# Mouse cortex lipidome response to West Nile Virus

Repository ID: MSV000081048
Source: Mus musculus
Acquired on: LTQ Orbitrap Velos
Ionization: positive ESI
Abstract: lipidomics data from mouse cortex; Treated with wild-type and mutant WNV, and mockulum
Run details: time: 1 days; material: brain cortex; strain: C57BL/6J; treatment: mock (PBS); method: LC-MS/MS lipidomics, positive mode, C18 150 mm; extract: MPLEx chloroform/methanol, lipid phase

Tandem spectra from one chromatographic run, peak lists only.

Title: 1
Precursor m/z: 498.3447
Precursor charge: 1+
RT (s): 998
480.340(1000)
183.986(715)
185.004(364)
186.016(276)
478.431(58)
//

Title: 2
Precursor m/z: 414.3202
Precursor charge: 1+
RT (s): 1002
396.342(1000)
397.328(941)
342.248(406)
270.236(181)
368.238(153)
324.304(146)
246.223(107)
274.216(106)
288.312(71)
209.118(70)
//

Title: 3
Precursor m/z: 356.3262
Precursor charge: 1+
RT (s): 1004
286.009(1000)
285.009(615)
287.006(429)
206.072(246)
274.136(240)
128.954(237)
340.184(222)
95.086(137)
268.989(132)
239.814(132)
//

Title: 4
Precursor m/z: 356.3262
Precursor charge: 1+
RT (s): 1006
338.376(1000)
339.251(699)
320.199(596)
244.035(561)
267.881(454)
340.219(359)
269.035(314)
267.159(283)
312.290(273)
190.162(271)
//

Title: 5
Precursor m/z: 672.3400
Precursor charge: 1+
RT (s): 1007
654.408(1000)
655.559(890)
518.364(470)
574.535(417)
549.170(412)
583.166(309)
637.544(280)
627.673(252)
612.431(252)
613.469(231)
//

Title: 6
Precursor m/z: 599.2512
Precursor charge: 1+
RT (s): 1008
543.190(1000)
313.120(564)
599.252(303)
369.182(200)
487.127(188)
283.109(106)
181.025(67)
227.046(44)
//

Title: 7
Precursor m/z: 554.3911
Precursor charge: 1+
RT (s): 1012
496.324(1000)
413.301(947)
509.373(322)
537.276(164)
536.325(157)
498.212(50)
//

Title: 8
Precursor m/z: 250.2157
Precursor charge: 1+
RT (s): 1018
232.161(1000)
222.194(268)
176.138(264)
208.060(254)
207.081(178)
177.182(165)
190.074(155)
130.069(146)
233.002(127)
121.016(93)
//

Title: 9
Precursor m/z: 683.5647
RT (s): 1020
625.448(1000)
607.510(761)
280.223(705)
294.179(585)
580.046(536)
665.562(413)
354.374(394)
230.093(371)
256.210(344)
228.138(322)
//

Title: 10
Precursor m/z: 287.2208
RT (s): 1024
177.067(1000)
//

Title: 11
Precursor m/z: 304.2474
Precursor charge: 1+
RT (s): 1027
287.148(1000)
286.202(604)
241.218(380)
150.050(187)
258.190(164)
230.101(160)
161.031(155)
229.247(128)
259.207(124)
216.011(108)
//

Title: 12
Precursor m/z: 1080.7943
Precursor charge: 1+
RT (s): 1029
1063.903(1000)
407.263(287)
639.685(251)
1058.824(225)
993.482(192)
523.704(181)
1037.674(167)
998.579(158)
1023.357(157)
1045.402(145)
//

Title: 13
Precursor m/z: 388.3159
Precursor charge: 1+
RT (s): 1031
388.320(1000)
128.953(643)
221.109(584)
310.366(482)
163.075(448)
111.081(447)
133.086(433)
149.068(398)
198.764(394)
371.303(369)
//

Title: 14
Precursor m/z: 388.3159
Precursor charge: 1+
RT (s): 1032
343.242(1000)
371.275(349)
370.314(193)
302.761(163)
332.175(152)
325.282(86)
333.197(82)
196.251(65)
262.092(60)
247.237(55)
//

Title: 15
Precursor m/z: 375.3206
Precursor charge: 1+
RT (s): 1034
319.044(1000)
375.317(565)
188.030(379)
172.119(182)
357.273(151)
134.970(117)
170.166(87)
111.047(67)
263.064(62)
216.196(62)
//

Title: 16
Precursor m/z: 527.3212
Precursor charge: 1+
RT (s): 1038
510.298(1000)
454.157(685)
398.123(665)
191.047(637)
509.623(261)
484.234(93)
386.240(70)
469.393(52)
//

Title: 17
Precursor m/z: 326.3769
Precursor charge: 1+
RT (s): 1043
309.286(1000)
183.040(911)
291.266(260)
308.190(249)
267.251(92)
290.231(71)
197.217(71)
273.325(63)
211.191(60)
239.188(58)
//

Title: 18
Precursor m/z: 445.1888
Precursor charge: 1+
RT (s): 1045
389.093(1000)
335.188(627)
271.195(376)
429.089(258)
241.192(207)
427.330(173)
333.088(171)
428.301(133)
215.216(111)
279.089(104)
//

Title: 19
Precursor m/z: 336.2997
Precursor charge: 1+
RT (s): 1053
319.181(1000)
318.093(336)
291.199(271)
280.108(237)
177.137(181)
273.273(179)
300.289(161)
254.147(128)
301.263(91)
304.184(88)
//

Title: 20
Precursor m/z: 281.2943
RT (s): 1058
264.211(1000)
246.305(526)
263.140(268)
221.083(146)
245.083(95)
157.185(84)
235.212(54)
139.037(48)
194.160(46)
159.045(41)
//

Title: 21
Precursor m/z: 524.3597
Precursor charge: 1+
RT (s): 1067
184.073(1000)
185.077(337)
186.077(240)
104.107(41)
//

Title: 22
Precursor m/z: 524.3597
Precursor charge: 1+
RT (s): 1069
506.366(1000)
183.980(695)
185.022(292)
185.992(206)
504.376(43)
//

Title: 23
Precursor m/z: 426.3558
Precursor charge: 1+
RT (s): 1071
426.354(1000)
367.275(774)
265.220(193)
283.161(176)
297.134(143)
269.147(134)
247.194(123)
311.245(120)
255.104(89)
241.132(73)
//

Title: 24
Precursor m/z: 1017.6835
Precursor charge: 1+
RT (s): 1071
184.073(1000)
496.340(211)
104.107(184)
522.356(46)
478.329(45)
//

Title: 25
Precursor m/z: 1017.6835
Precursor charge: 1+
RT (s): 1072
522.341(1000)
496.320(918)
625.458(393)
478.335(177)
504.370(90)
510.413(71)
679.397(67)
536.402(59)
//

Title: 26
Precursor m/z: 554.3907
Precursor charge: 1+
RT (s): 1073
413.300(1000)
496.350(456)
536.302(114)
537.483(52)
//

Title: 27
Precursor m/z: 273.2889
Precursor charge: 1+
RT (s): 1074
196.112(1000)
255.174(972)
219.057(385)
255.211(317)
161.133(284)
201.045(243)
243.943(223)
109.102(220)
181.947(216)
171.025(205)
//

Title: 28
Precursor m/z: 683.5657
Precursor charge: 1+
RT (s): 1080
294.156(1000)
633.436(888)
625.474(847)
280.218(644)
256.146(528)
607.510(475)
354.260(419)
198.101(301)
172.100(280)
665.487(242)
//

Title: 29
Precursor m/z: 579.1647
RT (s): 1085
549.153(1000)
570.173(189)
433.184(122)
523.142(72)
335.132(57)
570.949(50)
561.550(48)
//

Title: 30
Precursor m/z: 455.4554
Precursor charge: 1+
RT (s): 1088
411.264(1000)
271.119(196)
438.410(194)
439.366(166)
393.312(151)
228.200(135)
229.138(121)
412.146(82)
321.190(71)
315.249(55)
//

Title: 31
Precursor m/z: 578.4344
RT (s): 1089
569.980(1000)
549.132(627)
561.510(275)
433.115(102)
560.306(72)
518.329(70)
437.231(48)
523.084(45)
578.428(40)
//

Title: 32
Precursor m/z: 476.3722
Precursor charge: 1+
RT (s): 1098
415.223(1000)
433.254(826)
476.369(413)
458.240(207)
459.231(67)
417.308(65)
416.225(45)
//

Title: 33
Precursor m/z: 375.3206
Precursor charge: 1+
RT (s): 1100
188.045(1000)
172.063(845)
216.053(366)
155.036(354)
217.108(329)
142.067(295)
171.052(184)
125.056(177)
173.141(135)
134.990(130)
//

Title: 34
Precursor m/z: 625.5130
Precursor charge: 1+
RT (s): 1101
184.073(1000)
185.077(214)
128.953(92)
607.508(58)
221.084(50)
484.335(43)
149.044(43)
//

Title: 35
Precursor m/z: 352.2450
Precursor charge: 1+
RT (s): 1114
334.320(1000)
335.264(778)
317.307(192)
279.133(76)
299.282(75)
207.171(51)
266.881(51)
324.328(47)
289.208(42)
//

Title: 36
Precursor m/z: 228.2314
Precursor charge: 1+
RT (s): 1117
211.173(1000)
116.032(501)
102.081(329)
123.140(241)
128.110(238)
149.187(231)
141.029(229)
192.188(204)
83.066(180)
88.109(171)
//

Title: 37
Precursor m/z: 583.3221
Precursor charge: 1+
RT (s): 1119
498.256(1000)
437.203(793)
155.010(272)
167.979(248)
341.305(126)
184.073(53)
523.118(41)
//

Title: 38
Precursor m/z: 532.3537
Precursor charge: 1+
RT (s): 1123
375.171(1000)
431.234(793)
391.311(416)
487.296(294)
389.305(79)
390.308(75)
532.354(48)
319.109(43)
//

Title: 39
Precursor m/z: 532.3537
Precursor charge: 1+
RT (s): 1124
487.278(1000)
391.279(294)
431.189(218)
389.271(69)
390.296(61)
514.380(50)
//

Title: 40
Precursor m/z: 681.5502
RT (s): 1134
663.441(1000)
623.495(544)
583.425(460)
463.266(417)
341.412(398)
498.465(378)
664.496(323)
606.120(273)
621.348(227)
596.280(209)
//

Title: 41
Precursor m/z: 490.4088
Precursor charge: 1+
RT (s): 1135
427.347(1000)
445.128(498)
472.385(303)
473.541(135)
435.073(92)
403.132(66)
210.201(53)
474.419(48)
//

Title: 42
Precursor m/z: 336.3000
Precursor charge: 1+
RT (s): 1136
319.360(1000)
293.122(523)
253.230(381)
263.251(379)
203.222(353)
318.133(316)
278.327(273)
238.087(231)
151.192(218)
182.147(145)
//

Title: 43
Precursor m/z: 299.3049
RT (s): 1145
281.273(1000)
282.259(897)
199.167(511)
253.123(314)
264.176(225)
227.061(219)
229.124(157)
201.197(152)
109.021(147)
239.196(118)
//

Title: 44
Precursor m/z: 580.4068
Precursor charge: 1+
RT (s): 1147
439.254(1000)
183.949(821)
562.271(284)
535.357(151)
524.088(115)
522.433(114)
537.339(49)
466.094(47)
//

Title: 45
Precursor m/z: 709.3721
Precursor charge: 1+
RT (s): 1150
691.331(1000)
665.511(648)
650.398(580)
648.474(382)
649.454(322)
525.345(307)
610.579(281)
481.471(269)
283.050(263)
677.301(262)
//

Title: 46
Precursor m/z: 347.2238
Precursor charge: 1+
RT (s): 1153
330.166(1000)
264.097(460)
205.983(331)
170.039(103)
//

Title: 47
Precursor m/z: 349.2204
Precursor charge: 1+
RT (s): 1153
332.180(1000)
266.089(435)
208.028(324)
331.165(192)
170.058(103)
265.115(84)
207.062(49)
//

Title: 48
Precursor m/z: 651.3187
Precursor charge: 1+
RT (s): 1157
595.247(1000)
219.092(427)
//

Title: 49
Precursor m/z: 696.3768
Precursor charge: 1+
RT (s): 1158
651.341(1000)
524.346(382)
678.589(339)
640.218(226)
637.361(206)
652.242(156)
653.480(132)
597.589(122)
636.387(122)
650.132(100)
//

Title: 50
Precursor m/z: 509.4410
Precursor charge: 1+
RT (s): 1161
155.010(1000)
453.218(753)
321.027(598)
184.073(469)
389.305(265)
147.117(265)
233.083(244)
156.014(232)
120.966(174)
166.965(145)
//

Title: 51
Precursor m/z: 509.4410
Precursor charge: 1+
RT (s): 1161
230.079(1000)
422.297(399)
491.403(396)
453.235(136)
433.425(136)
464.290(109)
449.450(95)
451.479(80)
421.236(74)
338.289(71)
//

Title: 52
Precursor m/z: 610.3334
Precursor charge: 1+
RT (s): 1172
425.325(1000)
355.069(805)
221.084(261)
285.009(224)
184.073(159)
149.044(148)
299.061(137)
281.050(134)
486.324(131)
549.134(123)
//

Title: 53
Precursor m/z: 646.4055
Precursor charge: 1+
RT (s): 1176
184.066(1000)
465.268(293)
466.188(231)
628.026(175)
461.370(121)
496.651(118)
618.825(113)
532.464(103)
526.207(89)
463.340(77)
//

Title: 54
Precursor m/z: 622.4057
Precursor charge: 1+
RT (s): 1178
496.472(1000)
184.006(846)
604.489(554)
498.468(336)
499.292(230)
579.439(217)
524.492(129)
586.483(109)
607.433(96)
502.353(94)
//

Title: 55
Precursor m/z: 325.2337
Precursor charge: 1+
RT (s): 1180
109.101(1000)
123.117(987)
95.086(772)
307.261(572)
97.101(482)
151.148(444)
137.133(410)
133.003(372)
121.102(368)
135.115(301)
//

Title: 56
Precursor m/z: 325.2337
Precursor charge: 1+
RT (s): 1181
307.213(1000)
253.270(256)
123.156(244)
289.309(192)
308.330(170)
165.213(143)
269.252(136)
265.156(100)
95.103(90)
279.154(90)
//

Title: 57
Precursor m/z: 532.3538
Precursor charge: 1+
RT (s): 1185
487.282(1000)
431.220(220)
514.340(168)
391.291(44)
//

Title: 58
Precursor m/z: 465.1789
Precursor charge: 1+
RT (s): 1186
258.947(1000)
409.070(325)
212.940(249)
447.329(45)
//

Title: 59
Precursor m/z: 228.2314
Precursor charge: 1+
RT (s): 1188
128.099(1000)
211.155(833)
88.117(814)
193.138(784)
170.144(658)
172.117(553)
166.170(438)
182.016(377)
102.105(352)
144.108(239)
//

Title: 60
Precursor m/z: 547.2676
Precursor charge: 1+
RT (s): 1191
491.111(1000)
529.362(326)
530.478(159)
220.930(130)
164.884(84)
502.432(82)
340.293(75)
339.384(68)
489.340(65)
528.558(60)
//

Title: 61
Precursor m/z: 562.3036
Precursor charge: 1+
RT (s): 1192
433.035(1000)
506.285(913)
544.362(546)
504.345(345)
313.264(228)
421.387(172)
340.324(145)
517.275(144)
502.320(130)
366.352(122)
//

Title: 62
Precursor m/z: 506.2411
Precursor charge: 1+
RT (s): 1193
396.445(1000)
373.219(874)
488.589(617)
277.233(549)
342.417(534)
445.939(438)
460.968(408)
250.171(406)
470.100(362)
464.957(357)
//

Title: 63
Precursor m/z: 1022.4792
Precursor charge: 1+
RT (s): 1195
935.524(1000)
937.186(707)
963.933(484)
1003.912(282)
816.543(273)
917.598(272)
972.533(272)
921.649(255)
1005.511(254)
957.724(252)
//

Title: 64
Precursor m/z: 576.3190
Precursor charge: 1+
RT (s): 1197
119.085(1000)
263.128(146)
133.065(129)
//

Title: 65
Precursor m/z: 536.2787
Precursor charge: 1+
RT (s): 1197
435.159(1000)
434.157(439)
379.096(336)
378.094(256)
299.061(185)
184.073(158)
281.051(151)
149.045(113)
415.036(84)
377.090(75)
//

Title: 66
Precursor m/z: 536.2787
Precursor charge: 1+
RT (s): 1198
435.108(1000)
434.153(408)
519.112(158)
491.155(96)
480.169(82)
433.160(76)
518.480(53)
503.127(53)
281.026(44)
//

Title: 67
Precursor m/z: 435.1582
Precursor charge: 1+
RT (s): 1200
379.036(1000)
322.940(361)
378.030(269)
322.045(129)
281.127(101)
320.987(73)
246.986(68)
279.085(67)
337.186(61)
324.949(59)
//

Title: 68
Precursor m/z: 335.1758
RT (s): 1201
279.069(1000)
243.165(585)
271.190(300)
281.244(125)
223.046(117)
277.178(111)
205.073(85)
215.115(82)
249.161(47)
213.146(44)
//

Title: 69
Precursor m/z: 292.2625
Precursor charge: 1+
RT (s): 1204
275.181(1000)
257.224(201)
182.216(103)
177.178(90)
168.157(79)
165.153(71)
179.110(64)
191.154(62)
215.191(61)
208.178(58)
//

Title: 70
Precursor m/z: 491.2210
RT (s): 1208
435.284(1000)
434.116(299)
379.142(259)
378.063(130)
473.156(99)
377.151(65)
341.322(51)
474.699(45)
433.213(40)
//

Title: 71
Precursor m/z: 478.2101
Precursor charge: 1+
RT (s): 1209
433.135(1000)
460.506(365)
341.226(213)
419.086(145)
342.187(91)
459.264(81)
196.063(75)
434.323(75)
431.392(71)
395.408(68)
//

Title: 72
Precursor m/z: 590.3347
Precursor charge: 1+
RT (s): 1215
572.392(1000)
573.409(923)
449.280(445)
571.478(331)
532.350(164)
435.238(152)
545.391(120)
527.402(112)
547.367(92)
433.114(92)
//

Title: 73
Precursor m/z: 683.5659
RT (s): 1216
625.457(1000)
294.234(895)
194.908(816)
172.033(330)
665.371(295)
596.314(287)
210.100(225)
316.178(212)
296.262(173)
607.405(168)
//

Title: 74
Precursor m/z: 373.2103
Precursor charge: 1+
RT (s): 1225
373.211(1000)
233.084(9)
341.305(7)
187.096(6)
229.181(5)
//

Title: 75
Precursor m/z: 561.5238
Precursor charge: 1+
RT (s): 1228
281.201(1000)
280.274(653)
282.181(605)
365.317(343)
364.271(303)
543.274(161)
264.271(159)
265.199(139)
246.183(98)
544.306(82)
//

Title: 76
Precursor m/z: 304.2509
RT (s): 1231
287.155(1000)
203.244(136)
286.345(108)
191.130(84)
168.194(72)
259.186(54)
92.995(52)
287.825(50)
//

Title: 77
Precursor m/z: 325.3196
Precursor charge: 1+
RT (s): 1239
280.298(1000)
307.336(201)
253.143(168)
184.138(96)
149.023(89)
111.105(68)
//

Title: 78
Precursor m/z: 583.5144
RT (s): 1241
473.146(1000)
442.324(687)
219.175(198)
266.979(151)
474.148(117)
175.059(110)
342.306(100)
142.026(94)
465.237(66)
441.314(63)
//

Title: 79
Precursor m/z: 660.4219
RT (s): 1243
183.937(1000)
475.415(125)
642.464(112)
613.562(96)
519.428(67)
573.343(55)
//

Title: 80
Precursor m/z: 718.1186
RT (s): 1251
700.512(1000)
699.391(880)
439.213(265)
658.455(204)
682.417(194)
673.421(169)
576.413(153)
619.426(135)
674.294(131)
184.052(126)
//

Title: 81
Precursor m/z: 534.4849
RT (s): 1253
433.153(1000)
377.090(357)
433.240(204)
393.298(172)
489.302(128)
327.291(119)
110.060(89)
171.064(47)
285.795(44)
103.885(44)
//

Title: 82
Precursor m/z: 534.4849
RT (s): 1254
489.243(1000)
516.354(972)
433.201(836)
525.572(448)
437.405(370)
393.444(300)
396.831(299)
313.271(290)
498.330(260)
512.503(247)
//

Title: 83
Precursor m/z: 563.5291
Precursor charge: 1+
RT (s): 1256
545.411(1000)
422.291(456)
503.276(441)
282.241(437)
283.219(419)
546.464(409)
462.342(372)
423.445(302)
421.272(254)
364.228(253)
//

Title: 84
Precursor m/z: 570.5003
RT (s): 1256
291.248(1000)
483.245(983)
465.235(531)
527.273(500)
291.749(408)
300.253(217)
430.875(189)
429.297(119)
133.085(117)
385.273(93)
//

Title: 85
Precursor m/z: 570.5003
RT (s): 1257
430.928(1000)
483.255(530)
465.258(492)
553.466(302)
527.271(257)
552.358(223)
385.355(134)
507.340(68)
525.394(64)
485.371(50)
//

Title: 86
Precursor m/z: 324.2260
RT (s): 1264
268.302(1000)
265.212(520)
266.235(386)
254.106(379)
306.209(373)
236.191(365)
221.099(294)
305.260(197)
238.169(191)
207.179(183)
//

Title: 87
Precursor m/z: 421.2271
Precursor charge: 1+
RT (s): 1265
365.166(1000)
309.104(277)
266.284(209)
267.287(85)
//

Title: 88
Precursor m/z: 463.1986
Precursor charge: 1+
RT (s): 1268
256.984(1000)
445.505(284)
446.352(158)
402.274(86)
197.043(71)
444.467(64)
420.217(63)
428.368(49)
403.206(44)
419.352(43)
//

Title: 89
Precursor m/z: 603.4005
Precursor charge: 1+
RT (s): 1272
585.356(1000)
560.385(540)
319.295(506)
518.103(336)
584.499(332)
559.155(274)
462.540(269)
336.185(235)
567.612(229)
417.237(212)
//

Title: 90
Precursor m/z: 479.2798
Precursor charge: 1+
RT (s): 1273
461.396(1000)
434.320(746)
462.344(472)
421.439(303)
460.340(249)
419.205(227)
127.083(180)
217.064(179)
433.419(170)
128.044(169)
//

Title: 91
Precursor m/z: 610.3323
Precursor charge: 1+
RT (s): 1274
285.009(1000)
355.070(968)
221.084(661)
299.061(489)
149.045(441)
425.326(398)
281.051(359)
400.984(283)
239.095(247)
344.976(159)
//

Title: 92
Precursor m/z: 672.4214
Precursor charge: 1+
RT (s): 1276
183.974(1000)
622.300(467)
655.538(253)
654.382(189)
613.487(112)
549.414(105)
629.310(94)
574.476(67)
579.325(55)
406.107(50)
//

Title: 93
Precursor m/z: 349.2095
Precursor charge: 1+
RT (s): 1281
332.186(1000)
266.123(364)
208.115(281)
331.355(104)
206.107(81)
289.211(81)
175.116(64)
142.181(62)
//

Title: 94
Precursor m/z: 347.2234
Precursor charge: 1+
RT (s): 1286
330.167(1000)
264.116(466)
206.012(294)
170.056(103)
//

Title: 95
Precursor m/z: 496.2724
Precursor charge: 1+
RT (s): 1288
184.073(1000)
104.107(452)
478.328(64)
217.017(63)
//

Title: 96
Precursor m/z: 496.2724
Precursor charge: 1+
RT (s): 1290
451.217(1000)
477.254(715)
440.281(416)
296.096(351)
314.298(345)
410.783(213)
478.391(190)
445.454(188)
198.873(184)
245.131(159)
//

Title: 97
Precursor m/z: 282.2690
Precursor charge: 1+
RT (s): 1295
265.216(1000)
247.272(368)
264.225(145)
246.181(53)
245.236(45)
//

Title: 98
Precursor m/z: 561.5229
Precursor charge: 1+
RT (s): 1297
281.177(1000)
280.216(652)
282.195(575)
543.410(330)
544.545(166)
264.250(164)
390.205(100)
265.282(90)
501.354(83)
421.882(73)
//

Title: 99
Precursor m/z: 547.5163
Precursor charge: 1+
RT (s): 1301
146.982(1000)
342.307(607)
341.305(288)
488.280(161)
461.262(100)
147.985(85)
207.997(54)
443.255(54)
176.165(50)
//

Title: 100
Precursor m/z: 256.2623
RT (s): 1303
200.150(1000)
197.169(648)
130.057(641)
145.025(461)
237.175(446)
239.196(382)
70.983(314)
124.162(264)
172.052(252)
102.077(165)
//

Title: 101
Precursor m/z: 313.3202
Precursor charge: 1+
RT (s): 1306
295.172(1000)
205.067(337)
183.107(311)
85.106(281)
201.036(230)
129.034(208)
257.167(179)
267.209(120)
211.188(119)
281.271(116)
//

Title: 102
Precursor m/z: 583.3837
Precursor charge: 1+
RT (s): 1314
219.100(1000)
527.209(831)
526.255(258)
528.203(63)
//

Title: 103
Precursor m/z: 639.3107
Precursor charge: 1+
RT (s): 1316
583.249(1000)
527.186(367)
582.246(203)
526.184(167)
639.311(138)
394.089(77)
395.092(69)
393.086(48)
//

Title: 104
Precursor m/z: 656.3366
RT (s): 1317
639.289(1000)
515.401(159)
638.541(111)
//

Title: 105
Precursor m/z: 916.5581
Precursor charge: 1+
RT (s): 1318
581.241(1000)
637.304(265)
525.178(249)
393.084(66)
184.073(64)
//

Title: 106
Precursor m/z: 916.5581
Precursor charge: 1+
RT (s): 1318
637.338(1000)
898.490(166)
622.039(79)
899.220(79)
758.067(78)
480.280(77)
529.121(74)
901.779(72)
674.118(55)
527.495(55)
//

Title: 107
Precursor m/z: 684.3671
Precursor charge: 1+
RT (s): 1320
583.249(1000)
639.311(381)
582.246(336)
527.188(153)
526.188(152)
525.168(86)
395.089(51)
469.096(50)
//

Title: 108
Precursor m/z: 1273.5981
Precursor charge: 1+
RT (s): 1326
637.275(1000)
581.234(342)
525.256(122)
//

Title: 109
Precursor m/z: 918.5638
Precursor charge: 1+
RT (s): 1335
582.245(1000)
583.248(788)
581.240(419)
184.073(322)
639.310(282)
638.309(253)
526.182(244)
527.181(167)
525.176(135)
637.304(92)
//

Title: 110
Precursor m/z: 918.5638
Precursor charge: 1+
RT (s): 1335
900.641(1000)
838.717(344)
875.519(342)
831.769(314)
638.445(301)
901.550(274)
731.891(246)
874.814(223)
796.272(213)
415.337(210)
//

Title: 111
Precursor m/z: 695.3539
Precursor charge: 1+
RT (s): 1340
678.595(1000)
620.312(723)
341.264(699)
677.482(672)
606.385(614)
505.358(581)
597.696(471)
386.275(391)
295.299(282)
554.497(264)
//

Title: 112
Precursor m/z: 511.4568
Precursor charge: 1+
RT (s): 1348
493.455(1000)
455.177(356)
451.193(338)
212.993(282)
381.260(250)
318.767(224)
342.736(219)
342.108(164)
241.184(164)
447.402(152)
//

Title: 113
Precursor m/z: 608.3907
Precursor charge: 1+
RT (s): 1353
184.055(1000)
608.393(690)
591.646(185)
580.359(137)
551.346(121)
181.168(117)
552.429(114)
590.374(106)
553.095(103)
577.466(101)
//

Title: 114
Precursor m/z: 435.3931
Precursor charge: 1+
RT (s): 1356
171.085(1000)
418.364(785)
154.034(425)
417.376(76)
//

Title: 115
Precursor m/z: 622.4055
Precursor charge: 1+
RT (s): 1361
183.974(1000)
339.949(737)
604.307(306)
550.337(191)
354.021(171)
594.341(163)
605.515(126)
356.369(120)
563.547(110)
391.295(108)
//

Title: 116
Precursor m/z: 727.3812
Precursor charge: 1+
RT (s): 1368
669.331(1000)
613.268(857)
184.073(612)
369.182(398)
219.174(288)
557.201(155)
278.242(80)
231.176(72)
593.057(54)
251.281(52)
//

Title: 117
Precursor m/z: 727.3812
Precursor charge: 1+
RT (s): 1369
669.382(1000)
628.665(140)
683.485(136)
667.531(130)
708.576(104)
603.481(99)
184.129(86)
709.604(77)
542.449(62)
681.698(57)
//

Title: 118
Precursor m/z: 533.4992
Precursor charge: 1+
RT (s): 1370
376.174(1000)
375.171(506)
432.237(291)
319.107(87)
320.112(86)
431.235(77)
278.242(56)
488.300(44)
123.117(42)
//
